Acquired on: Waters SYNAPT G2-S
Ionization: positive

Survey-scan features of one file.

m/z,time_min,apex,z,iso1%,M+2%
768.131,7.64,5.3e2,-,-,-
413.201,7.64,2.8e2,-,-,-
214.958,7.64,2.6e2,-,-,-
696.454,7.64,2.5e2,-,-,-
102.969,7.64,1.5e2,-,-,-
852.199,7.65,4.0e2,-,-,-
111.095,7.65,3.2e2,-,-,-
828.532,7.65,2.1e2,-,-,-
740.469,7.65,1.7e2,-,-,-
592.366,7.65,1.5e2,-,-,-
183.197,7.65,1.3e2,-,-,-
280.100,7.65,4.3e2,-,-,-
236.171,7.66,2.0e2,-,-,-
345.188,7.66,3.0e2,-,-,-
426.602,7.67,4.7e2,-,-,-
83.000,7.68,4.1e2,-,-,-
242.227,7.68,2.7e2,-,-,-
759.245,7.68,1.7e2,-,-,-
99.982,7.68,1.4e2,-,-,-
170.133,7.69,2.5e2,-,-,-
219.061,7.70,1.8e2,-,-,-
428.050,7.70,4.7e2,-,-,-
177.132,7.70,1.5e2,-,-,-
426.597,7.70,2.5e2,-,-,-
171.152,7.73,3.0e2,-,-,-
102.971,7.73,2.2e2,-,-,-
740.477,7.74,1.9e2,-,-,-
627.549,7.74,1.7e2,-,-,-
759.239,7.74,4.1e2,-,-,-
149.027,7.74,2.8e2,-,-,-
413.204,7.74,2.3e2,-,-,-
636.394,7.74,2.0e2,-,-,-
185.169,7.74,1.3e2,-,-,-
208.174,7.75,4.9e2,-,-,-
158.016,7.75,1.8e2,-,-,-
380.128,7.76,1.9e2,-,-,-
428.050,7.76,4.2e2,-,-,-
187.148,7.76,3.3e2,-,-,-
183.118,7.76,3.2e2,-,-,-
413.206,7.77,3.5e2,-,-,-
769.141,7.77,3.0e2,-,-,-
426.601,7.77,4.3e2,-,-,-
180.178,7.77,2.3e2,-,-,-
111.094,7.77,2.3e2,-,-,-
99.981,7.78,1.8e2,-,-,-
150.116,7.79,4.0e2,-,-,-
149.027,7.80,2.2e2,-,-,-
214.959,7.81,2.7e2,-,-,-
136.065,7.81,3.4e2,-,-,-
365.111,7.82,2.5e2,-,-,-
353.199,7.83,1.5e2,-,-,-
236.173,7.84,3.4e2,-,-,-
345.191,7.84,4.0e2,-,-,-
111.094,7.84,2.5e2,-,-,-
740.480,7.84,2.3e2,-,-,-
768.132,7.85,5.6e2,-,-,-
447.141,7.85,5.2e2,-,-,-
426.602,7.85,4.9e2,-,-,-
100.115,7.85,3.4e2,-,-,-
149.027,7.86,2.0e2,-,-,-
469.124,7.86,3.4e2,-,-,-
413.205,7.88,3.7e2,-,-,-
269.229,7.88,5.4e2,-,-,-
227.217,7.88,2.4e2,-,-,-
150.115,7.89,3.7e2,-,-,-
469.121,7.89,2.6e2,-,-,-
627.549,7.90,4.5e2,-,-,-
256.970,7.91,4.3e2,-,-,-
170.133,7.91,2.2e2,-,-,-
236.172,7.91,4.2e2,-,-,-
249.200,7.91,3.0e2,-,-,-
399.224,7.92,2.6e2,-,-,-
194.122,7.92,5.5e2,-,-,-
768.130,7.92,4.2e2,-,-,-
425.223,7.93,3.4e2,-,-,-
236.172,7.93,3.7e2,-,-,-
252.203,7.94,2.6e2,-,-,-
852.195,7.98,3.8e2,-,-,-
394.314,7.99,4.3e2,-,-,-
759.242,7.99,3.0e2,-,-,-
150.116,8.00,3.8e2,-,-,-
83.000,8.00,5.1e2,-,-,-
399.224,8.00,3.2e2,-,-,-
252.200,8.02,3.7e2,-,-,-
611.315,8.03,4.6e2,-,-,-
768.144,8.03,4.3e2,-,-,-
628.549,8.03,3.5e2,-,-,-
325.195,8.04,4.8e2,-,-,-
384.572,8.05,3.9e2,-,-,-
269.228,8.05,3.1e2,-,-,-
483.266,8.06,4.0e2,-,-,-
136.065,8.07,2.3e2,-,-,-
413.204,8.09,2.9e2,-,-,-
991.839,8.09,3.7e2,-,-,-
183.116,8.10,3.1e2,-,-,-
768.144,8.11,5.0e2,-,-,-
399.225,8.11,4.0e2,-,-,-
256.970,8.12,3.8e2,-,-,-
999.166,8.13,4.7e2,-,-,-
136.065,8.13,3.6e2,-,-,-
994.513,8.17,5.2e2,-,-,-
399.225,8.18,3.4e2,-,-,-
953.495,8.22,4.9e2,-,-,-
252.201,8.23,3.1e2,-,-,-
269.228,8.24,3.7e2,-,-,-
1057.550,8.27,4.7e2,-,-,-
399.226,8.28,5.4e2,-,-,-
124.027,8.50,4.7e2,-,-,-
124.028,8.54,4.3e2,-,-,-
386.190,8.54,4.8e2,-,-,-
233.136,8.54,4.6e2,-,-,-
140.005,8.58,4.8e2,-,-,-
124.027,8.60,4.7e2,-,-,-
428.046,8.60,5.0e2,-,-,-
431.286,8.76,4.8e2,-,-,-
236.173,8.76,5.3e2,-,-,-
124.027,8.85,4.7e2,-,-,-
236.173,8.85,4.6e2,-,-,-
923.294,8.88,4.8e2,-,-,-
759.244,9.12,4.8e2,-,-,-
337.253,9.27,5.3e2,-,-,-
1191.331,9.28,5.1e2,-,-,-
124.027,9.42,4.1e2,-,-,-
628.548,9.47,4.7e2,-,-,-
136.065,9.58,4.8e2,-,-,-
401.239,9.59,4.0e2,-,-,-
240.237,9.64,3.6e2,-,-,-
140.005,9.68,4.6e2,-,-,-
954.509,9.69,4.2e2,-,-,-
629.556,9.69,4.7e2,-,-,-
769.138,9.71,4.5e2,-,-,-
368.267,9.73,5.5e2,-,-,-
124.027,9.73,5.0e2,-,-,-
508.012,9.73,3.3e2,-,-,-
385.072,9.74,3.2e2,-,-,-
136.065,9.75,4.2e2,-,-,-
327.240,9.75,3.4e2,-,-,-
476.158,9.77,4.7e2,-,-,-
329.287,9.80,3.5e2,-,-,-
603.544,9.84,5.6e2,-,-,-
629.556,9.84,4.5e2,-,-,-
709.587,9.84,3.2e2,-,-,-
136.065,9.85,3.5e2,-,-,-
262.220,9.86,4.1e2,-,-,-
187.150,9.86,3.2e2,-,-,-
604.550,9.87,2.9e2,-,-,-
476.156,9.87,3.9e2,-,-,-
279.239,9.88,3.5e2,-,-,-
630.564,9.91,3.2e2,-,-,-
812.556,9.92,3.2e2,-,-,-
399.225,9.92,2.7e2,-,-,-
242.243,9.92,4.4e2,-,-,-
256.970,9.93,3.0e2,-,-,-
323.274,9.94,5.4e2,-,-,-
667.540,9.94,3.3e2,-,-,-
124.027,9.95,4.1e2,-,-,-
187.148,9.95,2.6e2,-,-,-
150.116,9.95,2.9e2,-,-,-
950.322,9.96,2.7e2,-,-,-
404.240,9.96,3.1e2,-,-,-
399.225,9.97,3.4e2,-,-,-
476.159,9.97,2.2e2,-,-,-
219.061,9.98,2.0e2,-,-,-
951.312,10.01,4.8e2,-,-,-
262.219,10.01,3.0e2,-,-,-
495.239,10.04,2.5e2,-,-,-
345.253,10.07,3.6e2,-,-,-
369.251,10.07,2.9e2,-,-,-
604.552,10.08,3.8e2,-,-,-
476.160,10.08,2.7e2,-,-,-
518.208,10.08,3.3e2,-,-,-
383.252,10.08,2.9e2,-,-,-
150.115,10.09,3.7e2,-,-,-
513.252,10.09,4.1e2,-,-,-
1034.407,10.09,3.4e2,-,-,-
279.239,10.10,3.8e2,-,-,-
325.223,10.10,3.7e2,-,-,-
329.285,10.10,2.1e2,-,-,-
909.578,10.11,3.2e2,-,-,-
171.153,10.11,4.2e2,-,-,-
370.302,10.11,3.2e2,-,-,-
925.531,10.11,2.7e2,-,-,-
629.548,10.12,4.5e2,-,-,-
578.533,10.12,3.0e2,-,-,-
812.567,10.13,2.9e2,-,-,-
272.264,10.13,4.4e2,-,-,-
373.192,10.13,3.1e2,-,-,-
279.234,10.13,2.6e2,-,-,-
183.118,10.13,2.3e2,-,-,-
367.291,10.14,3.7e2,-,-,-
262.219,10.14,2.3e2,-,-,-
1034.415,10.14,3.8e2,1,97,-
668.544,10.14,3.6e2,-,-,-
293.216,10.15,2.2e2,-,-,-
931.546,10.18,2.9e2,-,-,-
279.239,10.18,3.4e2,-,-,-
1084.641,10.18,3.1e2,-,-,-
508.014,10.18,2.5e2,-,-,-
385.244,10.19,4.2e2,-,-,-
1034.399,10.19,2.6e2,-,-,-
